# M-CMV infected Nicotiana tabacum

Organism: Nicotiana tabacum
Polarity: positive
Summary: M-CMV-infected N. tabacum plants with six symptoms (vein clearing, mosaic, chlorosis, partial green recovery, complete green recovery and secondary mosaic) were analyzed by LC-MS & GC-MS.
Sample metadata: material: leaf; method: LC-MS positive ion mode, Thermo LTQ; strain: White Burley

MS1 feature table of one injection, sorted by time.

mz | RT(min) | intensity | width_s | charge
120.1 | 0.56 | 6.9e4 | 4 | -
112.0 | 0.59 | 8.0e4 | 4 | -
236.8 | 0.60 | 1.0e5 | 6 | 1
320.9 | 0.61 | 1.6e5 | 2 | -
323.0 | 0.61 | 6.2e4 | 2 | -
404.8 | 0.61 | 9.7e4 | 2 | 1
488.9 | 0.61 | 9.1e4 | 2 | 1
168.8 | 0.63 | 6.3e5 | 3 | -
542.8 | 0.63 | 4.7e5 | 2 | 1
458.7 | 0.63 | 3.4e5 | 2 | -
376.8 | 0.63 | 1.3e5 | 2 | 1
628.7 | 0.63 | 1.2e5 | 2 | -
712.6 | 0.63 | 1.1e5 | 2 | 1
796.5 | 0.63 | 8.7e4 | 2 | 1
794.5 | 0.63 | 7.8e4 | 2 | -
526.8 | 0.63 | 7.8e4 | 2 | 1
460.1 | 0.63 | 6.5e4 | 2 | -
290.9 | 0.63 | 8.4e5 | 2 | -
206.9 | 0.63 | 7.2e5 | 2 | 1
374.7 | 0.63 | 4.0e5 | 2 | -
544.7 | 0.63 | 2.4e5 | 2 | 1
626.6 | 0.63 | 1.6e5 | 2 | 1
460.8 | 0.63 | 1.2e5 | 2 | -
710.5 | 0.63 | 1.2e5 | 2 | 1
84.9 | 0.64 | 6.5e4 | 4 | -
252.9 | 0.65 | 3.0e5 | 2 | -
170.9 | 0.65 | 2.0e5 | 4 | 1
219.2 | 0.65 | 9.1e4 | 1 | -
113.0 | 0.65 | 6.8e4 | 1 | -
104.0 | 0.65 | 5.4e6 | 2 | 1
225.2 | 0.65 | 9.3e5 | 1 | 1
133.1 | 0.65 | 7.9e5 | 1 | -
185.0 | 0.65 | 7.1e5 | 1 | -
175.1 | 0.65 | 1.4e5 | 1 | -
263.2 | 0.65 | 1.3e5 | 2 | -
147.0 | 0.66 | 5.9e6 | 2 | -
134.0 | 0.66 | 9.1e5 | 2 | -
292.8 | 0.66 | 8.0e5 | 2 | 1
89.9 | 0.66 | 5.6e5 | 2 | 1
184.1 | 0.66 | 1.3e5 | 2 | -
321.1 | 0.66 | 7.9e4 | 2 | -
120.0 | 0.67 | 5.3e5 | 2 | 1
307.0 | 0.67 | 6.6e4 | 3 | 1
148.1 | 0.68 | 2.1e6 | 2 | 1
162.4 | 0.68 | 6.2e4 | 3 | -
202.0 | 0.69 | 1.6e5 | 3 | -
339.2 | 0.69 | 1.3e5 | 3 | 1
357.1 | 0.69 | 1.1e5 | 3 | 1
187.2 | 0.69 | 7.4e4 | 4 | -
265.2 | 0.69 | 6.4e4 | 2 | -
205.1 | 0.70 | 1.0e6 | 3 | 1
170.0 | 0.70 | 4.0e5 | 3 | -
163.0 | 0.70 | 3.8e5 | 3 | 1
169.1 | 0.70 | 2.8e5 | 2 | -
176.1 | 0.70 | 2.4e5 | 2 | -
114.0 | 0.70 | 2.3e5 | 2 | 1
204.3 | 0.70 | 1.8e5 | 4 | -
145.0 | 0.70 | 1.7e5 | 2 | -
194.8 | 0.70 | 8.8e4 | 4 | -
332.1 | 0.70 | 8.5e4 | 2 | 1
188.0 | 0.70 | 8.3e4 | 3 | -
181.1 | 0.70 | 6.9e4 | 6 | -
198.0 | 0.70 | 1.1e6 | 3 | 1
325.1 | 0.70 | 8.4e4 | 2 | 1
177.1 | 0.70 | 7.4e4 | 3 | -
309.2 | 0.71 | 2.2e5 | 2 | -
180.1 | 0.71 | 1.1e5 | 3 | -
168.1 | 0.71 | 6.8e4 | 6 | -
118.1 | 0.72 | 4.4e5 | 2 | 1
137.0 | 0.72 | 3.6e5 | 3 | -
242.1 | 0.72 | 2.3e5 | 2 | 1
310.2 | 0.72 | 1.0e5 | 2 | 1
129.0 | 0.72 | 6.6e4 | 2 | -
138.0 | 0.72 | 1.8e5 | 2 | 1
154.0 | 0.72 | 1.6e5 | 3 | -
132.1 | 0.72 | 1.2e5 | 2 | -
179.2 | 0.72 | 7.4e4 | 3 | -
191.1 | 0.73 | 1.4e5 | 2 | 1
93.0 | 0.73 | 1.2e5 | 4 | 1
160.1 | 0.73 | 1.0e5 | 2 | -
360.1 | 0.73 | 7.2e4 | 3 | 1
374.3 | 0.74 | 2.0e5 | 2 | 1
231.1 | 0.74 | 1.6e5 | 2 | 1
150.1 | 0.74 | 6.4e4 | 2 | -
116.0 | 0.75 | 1.1e6 | 2 | 1
86.0 | 0.75 | 1.6e5 | 2 | 1
417.0 | 0.75 | 9.7e4 | 2 | 1
434.1 | 0.76 | 5.6e5 | 2 | 1
193.1 | 0.76 | 2.8e5 | 3 | 1
370.1 | 0.76 | 6.9e4 | 2 | 1
226.1 | 0.77 | 4.0e5 | 4 | 1
272.1 | 0.77 | 2.9e5 | 2 | 1
98.0 | 0.77 | 1.7e5 | 2 | -
118.1 | 0.78 | 1.1e5 | 2 | -
286.1 | 0.79 | 5.3e5 | 3 | 1
131.1 | 0.79 | 3.6e5 | 2 | 1
104.1 | 0.80 | 6.1e4 | 2 | -
210.1 | 0.80 | 1.7e6 | 2 | 1
274.2 | 0.80 | 9.8e4 | 3 | 1
242.1 | 0.81 | 3.9e5 | 3 | 1
175.2 | 0.81 | 3.7e5 | 1 | 1
174.2 | 0.81 | 1.2e5 | 1 | -
360.1 | 0.83 | 1.8e6 | 2 | 1
255.2 | 0.83 | 7.2e5 | 2 | 1
701.9 | 0.83 | 1.4e5 | 2 | 1
677.0 | 0.83 | 6.5e4 | 2 | 1
335.2 | 0.83 | 3.4e5 | 2 | 1
144.1 | 0.83 | 1.3e5 | 2 | -
150.1 | 0.84 | 1.3e5 | 2 | -
102.0 | 0.85 | 5.8e5 | 2 | 1
84.0 | 0.85 | 4.3e5 | 2 | 1
272.2 | 0.86 | 7.8e4 | 2 | -
172.1 | 0.87 | 1.7e5 | 2 | 1
330.1 | 0.87 | 1.4e5 | 2 | 1
152.0 | 0.88 | 1.7e6 | 2 | 1
135.0 | 0.88 | 3.1e5 | 3 | -
161.1 | 0.88 | 2.0e5 | 2 | 1
322.0 | 0.88 | 1.7e5 | 4 | 1
136.0 | 0.90 | 4.5e6 | 2 | 1
330.1 | 0.92 | 8.6e4 | 2 | 1
146.1 | 0.94 | 4.7e5 | 2 | 1
244.1 | 0.95 | 2.2e5 | 2 | 1
118.0 | 0.96 | 1.9e6 | 2 | 1
515.4 | 0.96 | 9.6e4 | 2 | 1
130.1 | 0.97 | 1.8e5 | 2 | 1
256.1 | 0.99 | 3.8e5 | 2 | 1
242.1 | 1.00 | 1.1e5 | 3 | 1
219.2 | 1.01 | 7.0e4 | 3 | -
132.1 | 1.03 | 2.7e5 | 2 | -
168.1 | 1.04 | 1.9e5 | 2 | -
149.1 | 1.07 | 1.7e6 | 2 | 1
170.0 | 1.08 | 3.2e6 | 2 | 1
338.9 | 1.08 | 1.9e5 | 2 | 1
240.2 | 1.09 | 3.1e5 | 2 | 1
153.1 | 1.11 | 2.0e7 | 2 | 1
304.8 | 1.11 | 4.1e5 | 2 | 1
304.2 | 1.11 | 9.3e4 | 3 | -
415.0 | 1.11 | 8.6e4 | 2 | 1
150.1 | 1.13 | 3.3e5 | 2 | 1
124.1 | 1.13 | 6.3e4 | 3 | -
179.1 | 1.15 | 4.2e5 | 2 | -
240.2 | 1.15 | 3.1e5 | 2 | 1
356.2 | 1.15 | 6.6e4 | 2 | 1
341.2 | 1.16 | 1.2e5 | 2 | -
515.4 | 1.16 | 6.6e4 | 2 | -
163.1 | 1.17 | 4.4e7 | 2 | 1
324.9 | 1.17 | 4.4e5 | 2 | 1
324.1 | 1.17 | 2.8e5 | 2 | -
361.0 | 1.17 | 8.7e4 | 2 | 1
93.0 | 1.20 | 3.7e5 | 4 | 1
438.0 | 1.25 | 2.4e5 | 6 | -
159.1 | 1.25 | 1.1e5 | 14 | -
515.4 | 1.26 | 3.8e5 | 2 | 1
172.1 | 1.26 | 1.3e5 | 3 | 1
215.1 | 1.26 | 6.2e4 | 6 | -
210.0 | 1.27 | 2.7e6 | 6 | 1
401.8 | 1.27 | 6.9e4 | 2 | 1
193.0 | 1.27 | 2.0e5 | 6 | -
202.2 | 1.28 | 9.6e5 | 2 | 1
222.1 | 1.28 | 2.7e5 | 3 | 1
179.1 | 1.31 | 6.8e5 | 2 | 1
357.2 | 1.31 | 1.8e5 | 2 | 1
161.0 | 1.31 | 5.8e6 | 1 | 1
332.2 | 1.31 | 2.6e5 | 1 | 1
124.0 | 1.32 | 2.6e5 | 2 | 1
256.2 | 1.32 | 8.9e4 | 2 | 1
515.4 | 1.32 | 8.5e4 | 2 | 1
130.0 | 1.33 | 1.7e5 | 2 | 1
147.0 | 1.33 | 7.6e4 | 2 | -
186.1 | 1.36 | 4.7e6 | 2 | 1
138.1 | 1.36 | 2.2e6 | 2 | 1
371.0 | 1.36 | 4.8e5 | 2 | 1
323.0 | 1.36 | 1.1e5 | 2 | -
366.9 | 1.36 | 1.4e5 | 2 | 1
185.3 | 1.36 | 1.3e5 | 2 | -
182.1 | 1.37 | 6.5e5 | 2 | 1
190.1 | 1.38 | 9.9e4 | 2 | 1
245.0 | 1.38 | 9.7e5 | 2 | 1
488.9 | 1.38 | 3.9e5 | 1 | 1
256.1 | 1.42 | 1.4e5 | 2 | 1
136.0 | 1.43 | 1.4e5 | 2 | -
205.1 | 1.45 | 1.7e5 | 2 | 1
188.1 | 1.45 | 6.4e4 | 2 | -
132.0 | 1.47 | 2.0e6 | 2 | 1
307.1 | 1.47 | 9.0e4 | 2 | 1
176.1 | 1.47 | 8.1e4 | 2 | -
166.0 | 1.48 | 1.1e5 | 2 | -
268.2 | 1.49 | 1.3e5 | 3 | -
590.0 | 1.51 | 6.5e4 | 1 | -
135.0 | 1.52 | 2.1e7 | 2 | 1
268.9 | 1.52 | 8.0e5 | 2 | 1
208.0 | 1.52 | 1.0e5 | 2 | -
413.0 | 1.52 | 9.1e4 | 2 | 1
157.1 | 1.52 | 6.9e4 | 2 | -
132.1 | 1.53 | 1.9e6 | 2 | 1
265.9 | 1.53 | 1.6e5 | 2 | 1
348.2 | 1.54 | 2.4e5 | 2 | 1
284.1 | 1.56 | 1.7e5 | 2 | 1
126.0 | 1.56 | 1.6e5 | 2 | 1
168.1 | 1.56 | 1.1e5 | 2 | -
180.1 | 1.57 | 7.3e4 | 8 | -
304.1 | 1.61 | 7.2e4 | 8 | 1
96.1 | 1.62 | 9.8e4 | 12 | -
474.5 | 1.63 | 2.3e5 | 2 | 1
88.0 | 1.63 | 9.9e4 | 2 | -
169.1 | 1.63 | 1.7e5 | 2 | 1
96.1 | 1.67 | 1.7e5 | 7 | -
88.0 | 1.68 | 1.1e7 | 2 | 1
211.0 | 1.68 | 7.4e4 | 2 | -
161.0 | 1.69 | 9.5e4 | 3 | -
307.1 | 1.70 | 1.7e5 | 2 | 1
220.1 | 1.70 | 6.8e4 | 3 | -
366.1 | 1.70 | 6.2e4 | 4 | 1
168.1 | 1.71 | 2.3e5 | 2 | -
238.2 | 1.71 | 8.0e4 | 2 | 1
358.2 | 1.73 | 6.8e4 | 2 | 1
270.1 | 1.77 | 1.7e5 | 2 | 1
282.2 | 1.77 | 6.8e4 | 3 | 1
220.1 | 1.81 | 7.2e5 | 2 | 1
439.1 | 1.81 | 8.7e4 | 2 | 1
304.1 | 1.85 | 7.3e4 | 16 | -
185.1 | 1.85 | 7.3e4 | 2 | -
243.3 | 1.88 | 1.5e5 | 2 | 1
174.2 | 1.89 | 5.3e6 | 2 | 1
173.2 | 1.89 | 2.5e6 | 2 | -
347.1 | 1.89 | 2.3e5 | 2 | 1
172.2 | 1.89 | 1.9e6 | 2 | -
171.2 | 1.89 | 5.5e5 | 2 | -
346.1 | 1.89 | 1.7e5 | 2 | -
345.2 | 1.89 | 1.6e5 | 2 | -
344.2 | 1.89 | 1.3e5 | 2 | -
343.1 | 1.89 | 6.9e4 | 2 | -
166.1 | 1.91 | 8.6e6 | 2 | 1
331.0 | 1.91 | 4.7e5 | 2 | 1
330.4 | 1.91 | 9.3e4 | 2 | -
188.1 | 1.91 | 8.6e4 | 2 | -
444.0 | 1.91 | 6.2e4 | 2 | 1
400.0 | 1.95 | 9.5e4 | 3 | 1
122.0 | 1.96 | 9.5e6 | 2 | 1
242.9 | 1.96 | 1.2e5 | 2 | 1
195.0 | 1.96 | 7.8e4 | 2 | -
105.1 | 1.96 | 7.2e4 | 2 | -
348.1 | 2.02 | 7.6e4 | 2 | 1
212.1 | 2.04 | 8.3e4 | 2 | -
95.6 | 2.04 | 7.2e4 | 5 | -
316.3 | 2.05 | 2.2e5 | 2 | 1
254.2 | 2.08 | 6.3e4 | 3 | 1
220.1 | 2.10 | 5.3e5 | 2 | 1
242.1 | 2.10 | 8.0e4 | 2 | 1
234.1 | 2.10 | 6.5e4 | 2 | -
250.2 | 2.12 | 2.5e5 | 2 | 1
448.4 | 2.14 | 1.6e5 | 2 | 1
252.0 | 2.15 | 6.7e4 | 2 | -
96.2 | 2.16 | 3.3e5 | 5 | -
319.3 | 2.19 | 2.4e5 | 2 | 1
300.4 | 2.20 | 1.5e5 | 2 | 1
599.5 | 2.20 | 8.9e4 | 2 | -
161.1 | 2.21 | 4.1e5 | 2 | 1
210.1 | 2.24 | 7.3e6 | 2 | 1
419.2 | 2.24 | 1.3e6 | 2 | 1
418.5 | 2.24 | 4.5e5 | 2 | -
232.1 | 2.24 | 7.9e4 | 2 | 1
209.3 | 2.25 | 9.5e5 | 2 | -
579.2 | 2.25 | 7.3e4 | 2 | 1
205.1 | 2.27 | 1.5e6 | 2 | 1
409.0 | 2.27 | 8.9e4 | 2 | 1
95.7 | 2.28 | 8.3e4 | 3 | -
316.4 | 2.28 | 4.1e5 | 2 | 1
298.2 | 2.30 | 1.2e5 | 2 | 1
442.2 | 2.30 | 8.0e4 | 2 | 1
256.1 | 2.31 | 1.1e5 | 2 | 1
295.1 | 2.31 | 7.8e4 | 2 | -
130.1 | 2.32 | 1.6e6 | 2 | 1
300.4 | 2.33 | 1.6e5 | 2 | 1
96.1 | 2.35 | 3.1e5 | 7 | -
387.0 | 2.35 | 1.1e5 | 2 | 1
231.3 | 2.35 | 7.3e4 | 2 | -
318.1 | 2.38 | 1.3e5 | 2 | 1
174.2 | 2.39 | 6.9e4 | 2 | -
152.0 | 2.41 | 8.6e4 | 2 | -
295.2 | 2.41 | 7.5e4 | 2 | -
442.1 | 2.41 | 6.4e4 | 2 | 1
374.0 | 2.45 | 6.6e4 | 2 | 1
114.0 | 2.53 | 3.4e5 | 2 | 1
300.2 | 2.53 | 1.3e5 | 2 | -
197.0 | 2.62 | 7.9e5 | 2 | -
198.1 | 2.62 | 2.4e5 | 2 | 1
195.9 | 2.62 | 1.1e5 | 23 | -
404.1 | 2.62 | 2.6e5 | 2 | 1
409.3 | 2.62 | 9.0e4 | 2 | 1
170.2 | 2.64 | 7.2e5 | 2 | 1
187.1 | 2.64 | 1.8e5 | 4 | 1
192.1 | 2.64 | 8.7e4 | 2 | 1
360.1 | 2.64 | 8.2e4 | 2 | 1
291.2 | 2.64 | 8.0e4 | 2 | -
169.2 | 2.64 | 3.2e6 | 2 | -
168.3 | 2.64 | 5.2e5 | 2 | -
191.1 | 2.64 | 3.4e5 | 2 | -
359.1 | 2.64 | 1.7e5 | 1 | -
324.2 | 2.65 | 9.8e4 | 2 | 1
329.3 | 2.65 | 9.3e4 | 2 | 1
254.1 | 2.65 | 7.8e4 | 2 | 1
375.2 | 2.65 | 6.6e4 | 2 | -
185.1 | 2.66 | 1.1e7 | 2 | 1
368.9 | 2.66 | 2.1e6 | 2 | 1
207.1 | 2.66 | 1.1e6 | 2 | 1
391.0 | 2.66 | 8.9e5 | 2 | 1
202.0 | 2.66 | 6.4e5 | 2 | 1
623.0 | 2.66 | 1.8e5 | 2 | 1
606.2 | 2.66 | 8.8e4 | 2 | 1
257.9 | 2.66 | 6.7e4 | 2 | 1
390.2 | 2.67 | 2.4e5 | 2 | -
184.2 | 2.68 | 6.1e5 | 2 | -
201.3 | 2.68 | 1.3e5 | 2 | -
195.9 | 2.70 | 9.0e4 | 5 | -
344.3 | 2.73 | 1.3e5 | 2 | 1
224.1 | 2.76 | 8.5e4 | 2 | -
200.1 | 2.77 | 2.1e7 | 2 | 1
202.0 | 2.77 | 6.9e6 | 2 | 1
398.9 | 2.77 | 4.1e5 | 2 | 1
400.9 | 2.77 | 2.7e5 | 2 | 1
222.1 | 2.77 | 1.5e5 | 2 | -
477.8 | 2.77 | 8.4e4 | 2 | 1
851.8 | 2.77 | 6.3e4 | 2 | 1
331.2 | 2.78 | 8.6e4 | 2 | 1
272.8 | 2.78 | 7.2e4 | 2 | -
362.1 | 2.78 | 6.7e4 | 2 | 1
194.1 | 2.81 | 8.7e4 | 2 | -
430.4 | 2.81 | 8.6e4 | 2 | 1
169.1 | 2.83 | 1.2e5 | 4 | 1
370.1 | 2.83 | 8.6e4 | 2 | 1
266.1 | 2.83 | 6.9e4 | 2 | -
312.1 | 2.84 | 1.0e5 | 2 | 1
257.2 | 2.85 | 6.5e4 | 2 | 1
420.3 | 2.86 | 1.4e5 | 2 | 1
288.2 | 2.88 | 4.0e5 | 2 | 1
293.2 | 2.88 | 1.1e5 | 2 | 1
388.3 | 2.89 | 1.5e5 | 2 | 1
204.1 | 2.90 | 1.1e5 | 2 | -
312.1 | 2.91 | 1.2e5 | 2 | -
217.2 | 2.92 | 1.6e5 | 2 | 1
365.3 | 2.96 | 7.2e4 | 2 | 1
377.3 | 2.96 | 2.1e5 | 3 | 1
406.3 | 2.98 | 8.3e4 | 3 | -
486.9 | 2.98 | 7.3e4 | 3 | -
431.3 | 2.98 | 6.6e4 | 2 | 1
244.1 | 2.98 | 6.1e6 | 2 | 1
246.1 | 2.98 | 5.8e6 | 2 | 1
488.9 | 2.98 | 2.2e5 | 2 | -
490.8 | 2.98 | 1.4e5 | 2 | 1
266.1 | 2.98 | 1.0e5 | 2 | 1
268.1 | 2.98 | 8.5e4 | 2 | 1
488.1 | 2.99 | 6.9e4 | 2 | -
280.2 | 3.01 | 6.4e4 | 27 | -
198.1 | 3.03 | 1.5e5 | 3 | -
219.1 | 3.03 | 6.7e4 | 2 | -
196.0 | 3.04 | 5.0e5 | 2 | -
197.1 | 3.04 | 3.5e5 | 2 | -
432.4 | 3.04 | 1.9e5 | 2 | 1
218.1 | 3.04 | 6.9e4 | 2 | -
406.1 | 3.05 | 1.6e5 | 2 | 1
411.4 | 3.05 | 8.9e4 | 2 | 1
96.1 | 3.07 | 2.7e5 | 12 | -
256.2 | 3.08 | 8.1e4 | 2 | 1
201.2 | 3.11 | 1.2e5 | 2 | -
238.3 | 3.15 | 1.1e5 | 2 | -
476.4 | 3.16 | 9.9e4 | 2 | 1
537.1 | 3.16 | 8.1e4 | 2 | 1
234.1 | 3.22 | 7.7e6 | 2 | 1
217.2 | 3.22 | 1.3e6 | 2 | 1
455.0 | 3.22 | 4.6e5 | 2 | 1
239.1 | 3.22 | 3.6e5 | 2 | 1
704.2 | 3.22 | 1.2e5 | 2 | 1
188.1 | 3.25 | 2.4e5 | 2 | 1
210.1 | 3.25 | 8.8e4 | 2 | 1
266.1 | 3.27 | 4.1e5 | 2 | 1
271.2 | 3.27 | 8.6e4 | 2 | -
172.2 | 3.27 | 8.5e4 | 3 | -
520.4 | 3.28 | 6.5e4 | 2 | 1
236.1 | 3.30 | 2.5e5 | 2 | 1
95.4 | 3.32 | 6.4e4 | 8 | -
321.1 | 3.33 | 1.3e5 | 2 | 1
704.1 | 3.35 | 1.3e5 | 2 | 1
564.5 | 3.38 | 6.5e4 | 2 | 1
473.5 | 3.39 | 2.4e5 | 2 | 1
270.2 | 3.40 | 7.9e4 | 3 | -
151.1 | 3.44 | 1.0e6 | 2 | 1
150.1 | 3.45 | 7.6e4 | 3 | -
197.1 | 3.47 | 1.7e5 | 2 | -
192.1 | 3.47 | 1.6e5 | 2 | 1
304.1 | 3.51 | 9.2e4 | 21 | -
390.4 | 3.52 | 4.0e5 | 2 | 1
102.1 | 3.52 | 1.4e5 | 134 | -
389.4 | 3.53 | 6.1e5 | 2 | -
218.3 | 3.54 | 8.3e5 | 2 | 1
95.9 | 3.55 | 2.4e5 | 5 | -
475.5 | 3.56 | 9.3e4 | 2 | 1
199.0 | 3.59 | 5.2e6 | 2 | 1
182.1 | 3.59 | 1.7e6 | 2 | 1
204.1 | 3.59 | 1.2e6 | 2 | 1
